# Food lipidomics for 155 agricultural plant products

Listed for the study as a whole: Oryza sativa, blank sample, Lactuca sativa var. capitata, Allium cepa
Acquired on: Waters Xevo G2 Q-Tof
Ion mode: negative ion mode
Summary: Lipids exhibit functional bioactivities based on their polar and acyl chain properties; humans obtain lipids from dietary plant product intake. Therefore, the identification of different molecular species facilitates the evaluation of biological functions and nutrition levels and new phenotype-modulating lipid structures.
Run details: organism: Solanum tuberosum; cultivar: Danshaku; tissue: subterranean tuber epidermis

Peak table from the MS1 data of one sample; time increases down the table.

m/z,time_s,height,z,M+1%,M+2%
324.711,739,1.6e2,-,-,-
139.011,739,2.2e2,-,-,-
182.841,739,2.3e2,-,-,-
146.966,740,4.0e2,-,-,-
195.811,740,3.6e2,-,-,-
377.273,740,2.6e2,-,-,-
106.040,740,1.4e2,-,-,-
197.810,740,2.8e2,-,-,-
669.454,740,1.6e2,-,-,-
187.941,741,2.8e2,-,-,-
695.460,741,4.0e2,-,-,-
693.454,741,2.2e2,-,-,-
148.053,741,1.7e2,-,-,-
137.030,741,1.4e2,-,-,-
137.013,742,1.3e2,-,-,-
134.034,742,1.3e2,-,-,-
158.894,742,1.1e2,-,-,-
160.846,742,1.2e2,-,-,-
322.713,742,5.0e2,-,-,-
671.456,743,2.7e2,-,-,-
669.455,743,5.2e2,-,-,-
320.715,743,3.3e2,-,-,-
324.712,743,1.8e2,-,-,-
695.468,743,4.0e2,-,-,-
142.884,743,2.2e2,-,-,-
672.474,744,2.0e2,-,-,-
134.037,744,1.6e2,-,-,-
106.039,744,2.3e2,-,-,-
191.856,744,1.5e2,-,-,-
322.718,745,3.8e2,-,-,-
182.841,745,1.4e2,-,-,-
159.979,745,1.3e2,-,-,-
221.847,746,1.6e2,-,-,-
288.757,746,1.8e2,-,-,-
693.456,746,4.1e2,-,-,-
127.055,746,1.3e2,-,-,-
257.822,746,2.5e2,-,-,-
693.445,746,2.0e2,-,-,-
148.050,746,1.9e2,-,-,-
146.959,747,5.0e2,-,-,-
146.879,747,1.1e2,-,-,-
320.721,747,4.1e2,-,-,-
231.933,747,1.1e2,-,-,-
671.465,747,4.6e2,-,-,-
197.811,747,2.5e2,-,-,-
157.050,747,1.6e2,-,-,-
318.723,747,1.7e2,-,-,-
204.931,747,1.1e2,-,-,-
197.806,748,3.9e2,-,-,-
320.716,748,3.5e2,-,-,-
182.839,748,2.2e2,-,-,-
187.943,748,2.1e2,-,-,-
158.975,749,4.4e2,-,-,-
322.713,749,2.9e2,-,-,-
243.900,749,2.2e2,-,-,-
696.469,749,2.3e2,-,-,-
162.893,750,2.2e2,-,-,-
137.035,750,1.8e2,-,-,-
344.875,750,1.1e2,-,-,-
669.443,750,1.5e2,-,-,-
322.721,751,3.5e2,-,-,-
693.464,751,2.3e2,-,-,-
130.042,752,1.1e2,-,-,-
671.459,752,5.3e2,-,-,-
231.931,753,1.9e2,-,-,-
324.711,753,1.8e2,-,-,-
146.970,753,3.4e2,-,-,-
318.716,753,1.6e2,-,-,-
670.455,753,1.6e2,-,-,-
187.942,754,1.4e2,-,-,-
146.963,754,4.4e2,-,-,-
671.471,754,4.3e2,-,-,-
221.836,754,2.8e2,-,-,-
221.854,754,2.0e2,-,-,-
158.975,754,5.4e2,-,-,-
144.883,754,4.2e2,-,-,-
671.454,754,2.4e2,-,-,-
693.453,755,3.2e2,-,-,-
219.854,755,1.9e2,-,-,-
696.477,755,1.8e2,-,-,-
137.006,755,1.6e2,-,-,-
322.718,756,4.4e2,-,-,-
219.848,756,4.2e2,-,-,-
101.933,756,3.3e2,-,-,-
142.882,756,2.7e2,-,-,-
121.039,756,1.5e2,-,-,-
160.841,756,1.1e2,-,-,-
224.897,757,1.2e2,-,-,-
119.949,757,2.1e2,-,-,-
142.885,757,2.3e2,-,-,-
318.720,758,1.4e2,-,-,-
430.630,758,1.4e2,-,-,-
672.489,758,1.1e2,-,-,-
299.207,758,3.4e2,-,-,-
162.840,758,1.2e2,-,-,-
696.480,758,2.4e2,-,-,-
669.449,758,2.3e2,-,-,-
146.883,758,1.5e2,-,-,-
693.453,759,3.7e2,-,-,-
694.448,759,1.5e2,-,-,-
146.965,760,4.7e2,-,-,-
322.712,760,3.6e2,-,-,-
699.505,760,1.4e2,-,-,-
157.932,760,3.0e2,-,-,-
670.458,760,1.7e2,-,-,-
119.025,760,1.7e2,-,-,-
123.058,761,1.6e2,-,-,-
128.035,761,1.4e2,-,-,-
148.054,761,1.4e2,-,-,-
109.042,761,5.4e2,-,-,-
221.844,761,2.7e2,-,-,-
160.893,761,1.8e2,-,-,-
182.838,761,1.5e2,-,-,-
696.471,762,4.0e2,-,-,-
671.463,763,5.5e2,-,-,-
101.934,763,2.2e2,-,-,-
110.041,763,1.5e2,-,-,-
695.463,763,5.0e2,-,-,-
142.881,763,2.4e2,-,-,-
694.448,763,1.5e2,-,-,-
320.719,763,4.3e2,-,-,-
146.877,763,2.7e2,-,-,-
697.483,763,2.0e2,-,-,-
122.039,764,2.5e2,-,-,-
107.028,764,3.3e2,-,-,-
197.811,764,1.5e2,-,-,-
240.873,764,1.4e2,-,-,-
123.058,764,2.7e2,-,-,-
124.051,764,1.4e2,-,-,-
100.934,764,3.5e2,-,-,-
182.842,764,1.4e2,-,-,-
255.827,765,1.7e2,-,-,-
219.849,765,4.9e2,-,-,-
672.476,765,4.4e2,-,-,-
318.717,765,1.4e2,-,-,-
695.465,766,4.6e2,-,-,-
693.440,766,3.8e2,-,-,-
148.054,766,1.7e2,-,-,-
219.842,766,4.6e2,-,-,-
320.720,766,3.4e2,-,-,-
159.976,766,2.1e2,-,-,-
763.451,766,1.1e2,-,-,-
142.882,767,3.1e2,-,-,-
322.708,767,3.0e2,-,-,-
109.039,767,4.6e2,-,-,-
696.474,767,2.6e2,-,-,-
699.500,767,2.2e2,-,-,-
107.026,767,1.7e2,-,-,-
221.845,767,2.9e2,-,-,-
218.881,767,2.2e2,-,-,-
189.861,767,1.8e2,-,-,-
318.722,767,1.6e2,-,-,-
197.807,768,1.5e2,-,-,-
693.440,768,2.8e2,-,-,-
697.482,768,2.6e2,-,-,-
263.892,768,2.0e2,-,-,-
245.895,768,1.9e2,-,-,-
261.895,768,2.0e2,-,-,-
187.863,769,2.8e2,-,-,-
182.839,769,2.2e2,-,-,-
286.761,769,1.4e2,-,-,-
219.851,769,3.9e2,-,-,-
160.841,769,3.5e2,-,-,-
158.976,769,2.9e2,-,-,-
187.943,769,1.7e2,-,-,-
691.439,769,1.5e2,-,-,-
157.931,770,1.1e2,-,-,-
322.717,770,4.9e2,-,-,-
137.009,770,1.9e2,-,-,-
109.041,770,4.5e2,-,-,-
187.858,770,1.8e2,-,-,-
148.057,770,1.5e2,-,-,-
695.460,771,4.2e2,-,-,-
672.466,771,2.9e2,-,-,-
142.879,771,1.2e2,-,-,-
243.905,771,2.4e2,-,-,-
261.891,771,2.3e2,-,-,-
697.482,771,2.3e2,-,-,-
168.887,771,2.6e2,-,-,-
146.940,771,2.0e2,-,-,-
671.478,771,4.8e2,-,-,-
143.866,771,1.7e2,-,-,-
671.465,772,5.5e2,-,-,-
144.882,772,3.1e2,-,-,-
669.444,772,2.5e2,-,-,-
109.039,772,3.9e2,-,-,-
182.838,772,1.6e2,-,-,-
261.898,772,1.5e2,-,-,-
162.837,773,3.2e2,-,-,-
102.935,773,1.4e2,-,-,-
263.892,773,1.2e2,-,-,-
107.026,773,1.3e2,-,-,-
123.059,774,1.8e2,-,-,-
694.451,774,1.8e2,-,-,-
697.469,774,1.8e2,-,-,-
158.977,775,2.5e2,-,-,-
136.054,775,1.6e2,-,-,-
160.848,775,2.2e2,-,-,-
130.968,775,2.1e2,-,-,-
324.715,775,2.9e2,-,-,-
696.481,776,3.5e2,-,-,-
174.958,776,3.3e2,-,-,-
162.842,776,5.1e2,-,-,-
109.042,777,4.9e2,-,-,-
695.472,777,5.0e2,-,-,-
219.846,777,4.5e2,-,-,-
187.860,777,3.0e2,-,-,-
695.479,777,1.8e2,-,-,-
324.708,777,1.9e2,-,-,-
144.879,779,2.0e2,-,-,-
160.844,779,2.9e2,-,-,-
142.884,779,2.9e2,-,-,-
162.837,779,3.8e2,-,-,-
214.880,779,2.2e2,-,-,-
107.028,780,3.0e2,-,-,-
304.914,780,2.7e2,-,-,-
109.044,781,3.9e2,-,-,-
219.843,781,5.1e2,-,-,-
320.717,782,4.8e2,-,-,-
221.846,782,2.3e2,-,-,-
162.838,782,3.8e2,-,-,-
160.843,782,5.1e2,-,-,-
189.856,783,2.9e2,-,-,-
130.966,783,2.5e2,-,-,-
109.041,783,5.1e2,-,-,-
324.714,783,3.1e2,-,-,-
159.064,783,1.1e2,-,-,-
142.885,784,2.2e2,-,-,-
141.869,784,2.2e2,-,-,-
318.719,784,2.0e2,-,-,-
132.871,784,1.9e2,-,-,-
134.865,784,1.7e2,-,-,-
322.715,784,4.3e2,-,-,-
162.835,785,3.7e2,-,-,-
134.034,785,2.1e2,-,-,-
162.841,785,3.8e2,-,-,-
180.922,785,2.4e2,-,-,-
182.837,785,1.4e2,-,-,-
109.044,786,3.5e2,-,-,-
136.048,786,1.2e2,-,-,-
318.724,786,3.1e2,-,-,-
695.467,786,1.9e2,-,-,-
187.866,786,5.2e2,-,-,-
132.868,786,2.7e2,-,-,-
130.964,786,3.4e2,-,-,-
102.948,786,1.1e2,-,-,-
219.855,787,2.6e2,-,-,-
119.027,787,1.7e2,-,-,-
134.870,787,1.4e2,-,-,-
214.878,787,1.9e2,-,-,-
310.861,787,1.6e2,-,-,-
261.894,787,1.6e2,-,-,-
106.041,788,1.5e2,-,-,-
214.882,788,1.5e2,-,-,-
107.024,788,1.3e2,-,-,-
136.048,789,4.2e2,-,-,-
182.837,789,4.1e2,-,-,-
320.716,789,3.1e2,-,-,-
123.057,790,2.7e2,-,-,-
695.479,790,1.9e2,-,-,-
322.713,790,4.5e2,-,-,-
109.041,790,4.4e2,-,-,-
162.840,790,4.0e2,-,-,-
189.862,791,3.3e2,-,-,-
110.030,791,1.9e2,-,-,-
210.951,791,1.7e2,-,-,-
144.882,791,2.2e2,-,-,-
137.006,791,1.7e2,-,-,-
136.865,791,1.1e2,-,-,-
121.033,792,1.7e2,-,-,-
253.001,792,1.1e2,-,-,-
162.843,792,4.1e2,-,-,-
132.868,793,2.9e2,-,-,-
324.716,793,2.4e2,-,-,-
180.927,793,2.2e2,-,-,-
130.967,793,1.7e2,-,-,-
130.040,793,1.2e2,-,-,-
189.860,793,4.4e2,-,-,-
119.023,793,1.7e2,-,-,-
318.718,794,1.5e2,-,-,-
168.889,794,3.0e2,-,-,-
174.953,794,2.8e2,-,-,-
146.939,794,1.3e2,-,-,-
132.870,794,2.6e2,-,-,-
182.922,794,2.6e2,-,-,-
321.897,794,2.6e2,-,-,-
197.809,794,1.2e2,-,-,-
141.872,795,3.1e2,-,-,-
107.023,795,1.6e2,-,-,-
276.733,796,3.4e2,-,-,-
320.720,796,3.9e2,-,-,-
695.471,796,2.3e2,-,-,-
130.042,796,1.2e2,-,-,-
134.037,796,1.1e2,-,-,-
116.028,796,1.1e2,-,-,-
142.883,797,2.0e2,-,-,-
134.033,797,1.2e2,-,-,-
189.856,798,2.6e2,-,-,-
214.878,798,2.8e2,-,-,-
162.836,798,2.9e2,-,-,-
182.922,798,2.3e2,-,-,-
160.842,799,4.0e2,-,-,-
109.044,799,3.2e2,-,-,-
199.802,799,1.2e2,-,-,-
106.041,799,2.8e2,-,-,-
318.719,799,2.3e2,-,-,-
195.809,799,1.4e2,-,-,-
210.948,799,2.4e2,-,-,-
174.956,800,3.8e2,-,-,-
143.867,800,2.3e2,-,-,-
144.880,800,2.3e2,-,-,-
182.837,800,1.2e2,-,-,-
146.967,800,3.5e2,-,-,-
132.867,801,5.4e2,-,-,-
206.975,801,3.5e2,-,-,-
136.051,801,3.7e2,-,-,-
122.894,801,1.1e2,-,-,-
214.884,801,2.4e2,-,-,-
142.881,801,2.0e2,-,-,-
109.038,802,4.1e2,-,-,-
184.949,802,1.4e2,-,-,-
182.923,802,3.9e2,-,-,-
166.910,802,1.3e2,-,-,-
146.941,802,1.2e2,-,-,-
162.840,803,4.5e2,-,-,-
210.951,803,2.2e2,-,-,-
178.975,803,3.7e2,-,-,-
180.923,803,4.8e2,-,-,-
168.889,803,2.4e2,-,-,-
146.972,803,1.9e2,-,-,-
144.883,803,1.7e2,-,-,-
146.037,803,1.3e2,-,-,-
214.878,804,2.5e2,-,-,-
195.911,804,1.2e2,-,-,-
143.868,804,3.3e2,-,-,-
107.026,804,1.6e2,-,-,-
205.921,805,1.1e2,-,-,-
136.862,806,5.5e2,-,-,-
144.878,806,3.5e2,-,-,-
324.706,806,1.3e2,-,-,-
189.861,806,2.3e2,-,-,-
167.037,806,1.3e2,-,-,-
142.883,806,1.2e2,-,-,-
174.955,806,3.4e2,-,-,-
182.918,807,3.8e2,-,-,-
320.715,807,2.9e2,-,-,-
276.743,807,2.7e2,-,-,-
123.900,807,2.3e2,-,-,-
132.868,807,4.1e2,-,-,-
141.866,807,1.6e2,-,-,-
107.027,808,3.9e2,-,-,-
146.968,808,1.2e2,-,-,-
320.718,808,2.5e2,-,-,-
121.040,808,1.8e2,-,-,-
197.809,808,1.8e2,-,-,-
234.761,808,1.2e2,-,-,-
278.746,808,1.3e2,-,-,-
102.947,809,1.8e2,-,-,-
221.840,809,4.9e2,-,-,-
276.746,809,3.2e2,-,-,-
144.881,809,2.7e2,-,-,-
160.839,809,2.6e2,-,-,-
210.954,809,1.9e2,-,-,-
180.922,810,4.6e2,-,-,-
322.715,810,3.4e2,-,-,-
206.975,810,2.2e2,-,-,-
143.866,810,2.0e2,-,-,-
136.861,810,4.5e2,-,-,-
132.872,810,3.7e2,-,-,-
214.883,810,2.8e2,-,-,-
243.901,810,2.2e2,-,-,-
137.008,810,2.7e2,-,-,-
341.044,810,1.1e2,-,-,-
180.926,811,3.7e2,-,-,-
320.717,811,3.4e2,-,-,-
106.044,811,1.4e2,-,-,-
255.822,811,1.3e2,-,-,-
146.969,811,1.9e2,-,-,-
121.037,811,1.4e2,-,-,-
210.950,811,3.7e2,-,-,-
187.864,811,2.7e2,-,-,-
182.923,811,3.8e2,-,-,-
132.869,812,4.6e2,-,-,-
189.858,812,3.0e2,-,-,-
160.843,812,2.9e2,-,-,-
318.721,813,3.2e2,-,-,-
144.879,813,2.4e2,-,-,-
141.865,813,1.8e2,-,-,-
214.879,813,1.9e2,-,-,-
320.723,813,2.2e2,-,-,-
160.845,813,2.2e2,-,-,-
324.714,813,1.3e2,-,-,-
180.838,814,4.8e2,-,-,-
276.740,814,4.9e2,-,-,-
206.975,814,1.5e2,-,-,-
174.959,814,3.7e2,-,-,-
168.885,814,2.4e2,-,-,-
210.948,815,2.9e2,-,-,-
197.806,815,2.0e2,-,-,-
146.970,815,1.1e2,-,-,-
